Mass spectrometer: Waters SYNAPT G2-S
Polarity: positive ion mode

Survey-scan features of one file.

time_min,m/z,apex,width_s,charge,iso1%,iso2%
8.80,167.070,7.5e3,5,-,-,-
8.80,293.208,6.8e3,7,1,22,-
8.80,310.235,4.9e3,5,-,-,-
8.80,353.208,4.6e3,7,-,-,-
8.85,381.258,3.2e3,6,1,28,-
8.86,337.104,3.1e4,6,1,16,-
8.86,253.141,5.2e3,6,-,-,-
8.86,353.078,4.5e3,4,-,-,-
8.86,149.059,3.6e3,6,-,-,-
8.95,402.357,9.2e3,5,1,26,-
8.95,406.171,5.3e3,47,-,-,-
8.97,359.239,7.6e3,5,-,-,-
8.99,465.170,9.4e3,72,1,26,42
8.99,284.331,6.7e3,4,-,-,-
9.06,241.177,7.9e4,4,1,10,-
9.10,326.377,6.6e3,5,-,-,-
9.14,200.201,6.6e3,5,-,-,-
9.19,327.077,4.7e3,4,-,-,-
9.24,399.357,1.1e4,6,1,23,-
9.24,437.312,9.4e3,5,-,-,-
9.24,296.294,8.2e3,6,-,-,-
9.24,421.339,6.1e3,5,-,-,-
9.29,289.153,1.9e4,5,-,-,-
9.29,430.387,7.4e3,6,-,-,-
9.29,267.171,4.8e3,5,-,-,-
9.30,235.169,1.1e4,5,1,17,-
9.32,161.096,1.6e4,4,1,10,-
9.32,249.185,1.0e4,4,1,17,-
9.32,219.173,4.5e3,4,-,-,-
9.32,204.138,3.2e3,4,-,-,-
9.32,177.127,2.9e3,7,-,-,-
9.35,699.907,3.3e3,6,2,72,-
9.37,655.881,5.0e3,7,2,70,-
9.37,677.893,4.3e3,5,2,71,-
9.37,653.403,3.1e3,7,2,72,-
9.39,149.023,6.9e3,8,1,11,-
9.39,315.156,5.6e3,8,1,20,-
9.39,633.867,4.9e3,6,2,67,-
9.39,611.855,4.4e3,6,2,71,-
9.39,609.377,3.1e3,6,2,59,-
9.39,631.390,3.0e3,6,2,75,-
9.39,636.346,2.9e3,6,2,71,-
9.41,589.842,4.0e3,6,2,85,-
9.43,355.223,3.6e3,4,-,-,-
9.43,377.206,3.5e3,4,-,-,-
9.45,365.135,3.1e4,6,1,19,3
9.45,381.109,8.1e3,6,1,23,10
9.47,892.540,3.3e3,7,1,56,-
9.48,269.208,5.7e3,5,1,14,-
9.48,848.513,5.3e3,6,1,49,14
9.48,203.106,4.6e3,4,-,-,-
9.48,853.469,4.2e3,6,1,47,17
9.48,869.443,3.7e3,6,1,41,23
9.48,277.179,3.1e3,4,-,-,-
9.50,316.284,8.1e3,5,1,20,-
9.50,804.488,6.6e3,6,1,48,15
9.50,313.235,6.5e3,5,1,20,-
9.50,809.444,6.4e3,5,1,44,14
9.50,825.416,5.6e3,5,1,43,20
9.52,399.249,6.0e4,4,1,15,-
9.52,421.232,4.4e4,4,1,17,-
9.52,437.206,2.6e4,4,1,18,8
9.52,716.435,1.3e4,7,1,43,10
9.52,721.391,1.2e4,7,1,40,9
9.52,760.462,9.8e3,6,1,42,12
9.52,177.091,9.8e3,4,1,17,-
9.52,737.364,8.9e3,6,1,39,15
9.52,765.418,8.7e3,5,1,42,12
9.52,161.096,7.5e3,5,1,15,-
9.52,781.391,6.4e3,6,1,47,18
9.52,299.162,5.7e3,4,-,-,-
9.52,163.075,3.4e3,9,1,15,-
9.52,699.408,3.2e3,7,1,58,15
9.52,195.101,3.1e3,4,-,-,-
9.54,677.364,1.7e4,6,1,36,9
9.54,672.409,1.5e4,6,1,39,10
9.54,693.338,1.0e4,7,1,35,14
9.54,405.260,5.4e3,5,-,-,-
9.54,449.286,4.7e3,5,1,22,-
9.54,655.383,4.6e3,6,1,52,-
9.54,251.163,4.1e3,5,-,-,-
9.54,493.312,3.2e3,5,-,-,-
9.55,335.124,1.1e5,4,1,17,2
9.55,351.099,3.8e4,4,1,18,7
9.55,149.023,2.4e4,6,-,-,-
9.55,633.339,2.2e4,6,1,35,8
9.55,628.383,1.6e4,6,1,37,9
9.55,649.312,1.1e4,6,1,33,14
9.55,276.052,7.5e3,4,-,-,-
9.55,611.357,5.7e3,6,1,43,10
9.55,274.052,2.9e3,4,-,-,-
9.58,589.312,2.4e4,5,1,33,6
9.58,584.357,1.2e4,6,1,37,8
9.58,605.286,9.8e3,5,1,34,14
9.58,545.286,9.7e3,6,1,32,8
9.58,540.331,6.7e3,6,1,34,-
9.58,567.331,5.0e3,6,1,34,-
9.58,219.174,3.9e3,5,-,-,-
9.60,501.259,7.3e3,5,1,31,-
9.60,561.260,6.7e3,6,1,32,15
9.60,272.258,6.0e3,3,-,-,-
9.60,473.208,4.3e3,5,1,31,-
9.60,457.233,3.9e3,5,1,31,-
9.60,517.234,3.4e3,6,1,36,-
9.61,429.181,3.1e3,4,1,27,-
9.63,340.393,3.5e3,5,-,-,-
9.65,301.140,5.1e4,5,1,15,2
9.65,149.023,2.3e4,6,1,9,-
9.65,317.114,5.9e3,5,1,16,9
9.70,191.143,3.0e3,5,-,-,-
9.73,252.159,5.5e3,5,-,-,-
9.76,219.174,3.6e3,6,1,15,-
9.83,465.344,6.6e3,5,1,28,-
9.83,427.389,6.3e3,5,1,35,-
9.83,324.325,5.6e3,5,1,25,-
9.83,722.503,3.1e3,5,1,42,-
9.83,743.432,3.0e3,6,1,47,-
9.85,678.476,5.9e3,5,1,25,-
9.85,683.430,4.5e3,7,1,40,-
9.85,699.406,4.5e3,5,1,50,19
9.87,655.380,9.1e3,5,1,34,12
9.87,634.450,8.8e3,5,1,36,-
9.87,639.405,7.1e3,6,1,36,-
9.87,327.250,3.1e3,6,1,19,-
9.89,368.424,2.2e4,5,1,23,-
9.89,546.398,1.6e4,6,1,29,6
9.89,590.425,1.5e4,6,1,31,-
9.89,611.354,1.4e4,5,1,31,12
9.89,595.381,1.1e4,5,1,32,8
9.89,529.372,6.2e3,6,1,31,-
9.89,573.398,4.4e3,6,1,41,-
9.91,551.354,1.7e4,6,1,31,5
9.91,567.328,1.6e4,6,1,28,12
9.91,523.301,9.8e3,5,1,26,12
9.92,507.328,1.8e4,5,1,27,5
9.92,463.302,9.7e3,5,1,25,-
9.92,502.372,7.4e3,5,1,30,-
9.92,419.275,6.7e3,5,1,24,-
9.92,485.346,5.0e3,5,1,28,-
9.92,479.275,4.2e3,5,1,33,-
9.92,375.250,3.3e3,5,-,-,-
9.98,619.438,3.0e3,7,1,34,-
10.04,309.203,3.6e4,5,1,14,-
10.04,531.385,3.5e3,14,1,29,-
10.07,285.242,1.0e4,4,1,18,-
10.09,297.239,1.2e4,5,1,19,-
10.09,341.266,7.0e3,6,1,21,-
10.17,280.263,5.7e3,5,-,-,-
10.17,577.371,3.9e3,5,-,-,-
10.17,556.441,3.5e3,5,-,-,-
10.18,512.414,6.9e3,5,-,-,-
10.18,517.369,6.5e3,5,-,-,-
10.18,533.344,6.0e3,5,-,-,-
10.20,429.318,1.3e4,5,1,24,-
10.20,473.344,1.2e4,4,1,24,-
10.20,251.046,7.2e3,4,-,-,-
10.20,489.317,6.7e3,4,1,26,-
10.20,407.336,5.8e3,5,-,-,-
10.20,468.389,5.8e3,4,1,29,-
10.20,445.291,4.8e3,5,-,-,-
10.20,451.362,4.2e3,4,-,-,-
10.22,385.292,1.3e4,4,1,18,-
10.22,341.266,9.1e3,4,1,18,-
10.22,363.310,5.7e3,4,-,-,-
10.22,401.266,3.7e3,4,-,-,-
10.22,357.239,3.4e3,4,-,-,-
10.27,540.446,3.0e3,12,1,28,-
10.29,545.401,4.2e3,12,1,32,-
10.29,299.257,3.9e3,5,-,-,-
10.35,501.376,6.2e3,11,1,31,-
10.42,311.255,3.7e4,6,1,14,-
10.42,355.281,7.5e3,8,-,-,-
10.42,327.229,7.4e3,6,1,17,-
10.42,371.255,3.6e3,7,1,24,-
10.42,457.349,3.5e3,13,1,27,-
10.48,640.586,8.2e3,5,1,43,-
10.51,256.263,5.6e3,5,-,-,-
10.55,443.333,8.5e3,6,1,27,-
10.55,487.359,5.7e3,5,1,27,-
10.55,421.351,3.3e3,4,-,-,-
10.55,459.307,3.3e3,4,-,-,-
10.55,482.404,2.9e3,5,-,-,-
10.56,399.307,6.5e3,5,1,25,-
10.56,377.325,3.2e3,5,-,-,-
10.61,282.278,6.8e4,4,1,16,-
10.61,270.278,1.4e4,5,1,15,-
10.61,265.252,3.8e3,6,-,-,-
10.62,522.596,8.3e3,4,1,42,-
10.62,128.951,3.4e3,67,-,-,-
10.66,115.964,2.0e4,135,-,-,-
10.67,668.617,1.3e4,4,1,38,-
10.69,113.963,1.6e4,76,-,-,-
10.69,122.964,3.6e3,105,-,-,-
10.73,117.959,7.4e3,127,-,-,-
10.75,139.988,5.3e4,131,1,4,-
10.75,165.991,1.7e4,147,1,6,39
10.75,325.270,6.2e3,7,-,-,-
10.75,282.220,5.1e3,5,-,-,-
10.82,124.964,9.4e3,140,1,9,44
10.84,163.990,3.6e3,110,-,-,-
10.86,550.627,6.3e4,5,1,36,6
10.92,153.113,1.7e4,217,-,-,-
10.92,696.648,4.2e3,4,1,45,-
10.92,413.322,3.5e3,5,-,-,-
10.92,369.296,2.9e3,6,-,-,-
11.02,155.129,7.6e3,226,-,-,-
11.05,563.502,3.3e3,214,-,-,-
11.06,144.982,4.6e3,221,-,-,-
11.08,577.518,7.0e3,214,1,42,-
11.08,802.695,3.1e3,212,-,-,-
11.10,395.219,6.5e3,5,1,23,40
11.10,354.193,4.7e3,5,-,-,-
11.10,352.193,3.3e3,5,-,-,-
11.15,161.096,1.7e4,6,1,21,-
11.15,249.184,1.1e4,5,-,-,-
11.15,377.208,6.5e3,5,1,25,-
11.15,133.065,3.0e3,7,-,-,-
11.23,746.457,5.2e3,5,2,81,-
11.23,743.981,4.7e3,5,2,85,-
11.23,735.990,4.2e3,5,2,80,-
11.23,754.444,4.0e3,5,2,81,-
11.23,733.516,3.3e3,5,2,83,-
11.24,711.503,6.4e3,5,2,74,-
11.26,724.444,8.7e3,5,2,78,-
11.26,721.967,7.9e3,5,2,77,-
11.26,713.978,7.9e3,5,2,72,-
11.26,732.433,6.6e3,5,2,80,-
11.26,310.310,5.0e3,5,-,-,-
11.26,716.457,4.0e3,6,2,69,-
11.28,702.431,1.3e4,5,2,81,-
11.28,699.954,1.3e4,5,2,76,-
11.28,691.966,1.3e4,5,2,63,-
11.28,710.419,1.0e4,5,2,76,-
11.28,689.490,9.1e3,5,2,71,-
11.28,694.443,6.3e3,7,2,66,-
11.30,680.419,1.7e4,6,2,76,-
11.30,677.942,1.6e4,5,2,71,-
11.30,669.953,1.4e4,5,2,65,-
11.30,688.406,1.3e4,5,2,75,-
11.30,667.478,1.1e4,5,2,69,-
11.30,672.431,7.5e3,7,2,71,-
11.30,658.965,2.9e3,5,2,79,-
11.31,658.406,1.7e4,5,2,71,-
11.31,655.929,1.7e4,5,2,67,-
11.31,647.940,1.6e4,5,2,68,-
11.31,666.393,1.2e4,5,2,73,-
11.31,645.464,1.2e4,5,2,63,-
11.31,650.418,7.3e3,6,2,72,-
11.31,636.951,3.3e3,5,2,80,-
11.34,636.393,1.7e4,6,2,61,-
11.34,633.915,1.5e4,6,2,72,-
11.34,625.927,1.4e4,6,2,63,-
11.34,644.380,1.1e4,6,2,66,-
11.34,623.451,1.1e4,6,2,66,-
11.34,628.405,6.9e3,6,2,62,-
11.34,614.938,3.9e3,5,2,66,-
11.36,611.903,1.3e4,6,2,63,-
11.36,614.380,1.2e4,6,2,74,-
11.36,603.914,1.1e4,6,2,59,-
11.36,601.438,9.0e3,6,2,70,-
11.36,622.367,8.6e3,6,2,69,-
11.36,606.392,5.8e3,6,2,66,-
11.36,592.925,3.1e3,6,2,81,-
11.37,592.367,8.9e3,5,2,63,-
11.37,589.890,8.6e3,5,2,60,-
11.37,600.354,5.9e3,5,2,63,-
11.39,581.902,8.7e3,5,2,61,-
11.39,579.426,6.8e3,5,2,58,-
11.39,549.487,4.8e3,216,-,-,-
11.39,584.379,4.2e3,5,2,68,-
11.41,567.876,6.1e3,6,2,59,-
11.41,570.355,5.8e3,6,2,57,-
11.41,559.889,5.3e3,6,2,63,-
11.41,557.412,4.1e3,6,2,66,-
11.41,578.341,3.8e3,5,2,62,-
11.41,562.366,2.9e3,6,2,64,-
11.43,603.533,4.8e3,214,-,-,-
11.43,552.505,3.6e3,214,1,21,-
11.43,548.341,3.1e3,6,-,-,-
11.43,537.876,3.1e3,6,2,62,-
11.43,545.863,2.9e3,6,2,70,-
11.52,523.471,4.9e3,214,1,38,-
11.54,164.118,3.1e3,209,-,-,-
11.57,801.691,5.5e3,212,-,-,-
11.63,150.102,7.5e3,215,-,-,-
11.65,537.486,5.4e3,214,-,-,-
11.68,829.720,3.7e3,210,-,-,-
11.75,151.098,1.6e4,213,-,-,-
11.75,551.502,8.9e3,215,-,-,-
11.75,206.139,3.7e3,211,-,-,-
11.78,138.103,7.2e3,212,-,-,-
11.78,126.102,6.5e3,216,-,-,-
11.80,167.129,5.6e3,217,-,-,-
11.80,180.124,5.6e3,213,-,-,-
11.80,179.129,5.2e3,209,-,-,-
11.80,194.140,5.2e3,215,-,-,-
11.80,152.118,4.1e3,215,-,-,-
11.81,177.113,6.2e3,210,-,-,-
11.81,140.118,3.4e3,217,-,-,-
11.83,413.266,5.8e4,5,1,21,3
11.83,429.240,3.0e4,5,1,25,9
11.83,111.092,6.8e3,220,-,-,-
11.83,149.024,6.3e3,5,-,-,-
11.87,393.297,1.4e4,7,1,20,-
11.87,112.087,7.5e3,210,-,-,-
11.87,409.273,5.2e3,7,1,24,-
11.88,165.113,8.9e3,210,-,-,-
11.90,192.124,7.3e3,213,-,-,-
12.00,427.282,3.7e3,14,1,31,-
12.09,536.165,5.4e3,10,1,53,31
12.09,610.184,3.2e3,16,1,59,41
12.11,557.094,3.8e3,10,1,49,38
12.12,338.342,1.8e4,5,1,22,-
12.16,782.488,4.2e3,7,2,82,-
12.16,790.475,3.9e3,5,2,88,-
12.16,780.010,3.8e3,5,2,83,-
12.18,760.475,1.0e4,6,2,71,-
12.18,757.997,8.6e3,6,2,75,-
12.18,768.462,8.4e3,6,2,81,-
12.18,750.009,5.9e3,7,2,85,-
12.18,747.533,5.1e3,6,2,85,-
12.18,752.488,3.5e3,7,2,72,-
12.19,738.462,1.7e4,6,2,72,-
12.19,746.449,1.5e4,6,2,69,-
12.19,735.985,1.4e4,6,2,83,-
12.19,727.996,1.2e4,6,2,74,-
12.19,725.520,8.1e3,6,2,87,-
12.19,730.475,5.8e3,6,2,82,-
12.24,716.449,2.3e4,6,2,76,-
12.24,724.436,2.0e4,7,2,74,-
12.24,713.971,2.0e4,7,2,79,-
12.24,705.983,1.6e4,7,2,75,-
12.24,703.506,1.2e4,7,2,82,-
12.24,708.462,8.6e3,6,2,74,-
12.24,694.994,2.9e3,7,2,83,-
12.25,694.436,2.9e4,7,2,74,-
12.25,702.424,2.6e4,7,2,65,-
12.25,691.958,2.5e4,7,2,80,-
12.25,683.970,2.1e4,7,2,73,-
12.25,681.493,1.6e4,7,2,68,-
12.25,686.449,1.0e4,7,2,78,-
12.25,672.981,3.6e3,6,2,81,-
12.27,659.480,1.7e4,6,2,72,-
12.29,672.423,2.9e4,6,2,73,-
12.29,669.944,2.8e4,6,2,71,-
12.29,680.410,2.4e4,6,2,69,-
12.29,661.957,2.3e4,6,2,72,-
12.29,664.436,1.2e4,6,2,74,-
12.29,650.967,3.7e3,6,2,83,-
12.31,647.933,2.7e4,6,2,67,-
12.31,650.411,2.7e4,6,2,69,-
12.31,639.945,2.3e4,6,2,68,-
12.31,658.397,2.1e4,7,2,68,-
12.31,637.467,1.7e4,7,2,63,-
12.31,642.422,1.1e4,6,2,71,-
12.31,628.954,4.5e3,7,2,73,-
12.31,639.419,3.0e3,7,-,-,-
12.34,628.396,2.3e4,6,2,63,-
12.34,625.920,2.1e4,6,2,68,-
12.34,617.931,1.9e4,6,2,66,-
12.34,636.385,1.7e4,6,2,67,-
12.34,615.455,1.4e4,7,2,64,-
12.34,620.410,9.2e3,6,2,71,-
12.34,606.940,4.4e3,6,2,63,-
12.34,617.406,2.9e3,6,-,-,-
12.34,609.419,2.9e3,7,2,61,-
12.37,606.385,1.5e4,6,2,60,-
12.37,603.906,1.4e4,6,2,66,-
12.37,595.919,1.3e4,6,2,63,-
12.37,614.371,1.2e4,6,2,62,-
12.37,593.441,1.1e4,6,2,64,-
12.37,598.397,7.0e3,6,2,62,-
12.37,584.928,3.5e3,7,2,74,-
12.40,581.893,1.0e4,7,2,63,-
12.40,584.371,9.3e3,7,2,61,-
12.40,573.905,8.1e3,7,2,67,-
12.40,592.357,6.7e3,7,2,63,-
12.40,571.427,6.4e3,7,2,64,-
12.40,576.384,4.6e3,5,2,62,-
12.42,441.297,1.0e5,10,1,24,3
12.42,457.271,6.9e4,12,1,21,7
12.42,419.315,6.5e3,12,1,25,-
12.42,559.881,5.3e3,6,2,59,-
12.42,551.893,5.1e3,6,2,64,-
12.42,570.345,3.8e3,5,2,51,-
12.42,549.415,3.6e3,6,2,61,-
12.44,562.357,5.6e3,6,2,58,-
12.58,122.071,8.3e3,215,-,-,-
12.86,881.753,3.5e3,210,-,-,-
12.89,229.120,2.9e3,208,-,-,-
12.91,455.313,3.8e4,18,1,25,4
12.91,471.286,3.0e4,18,1,25,9
12.97,161.082,6.3e3,210,1,15,-
12.99,202.108,4.1e3,211,-,-,-
13.06,149.082,1.2e4,212,-,-,-
13.22,148.087,4.8e3,213,-,-,-
13.25,231.135,3.2e3,205,1,18,-
13.26,217.119,3.5e3,203,-,-,-
13.30,469.327,4.7e3,23,-,-,-
13.30,485.302,4.0e3,23,-,-,-
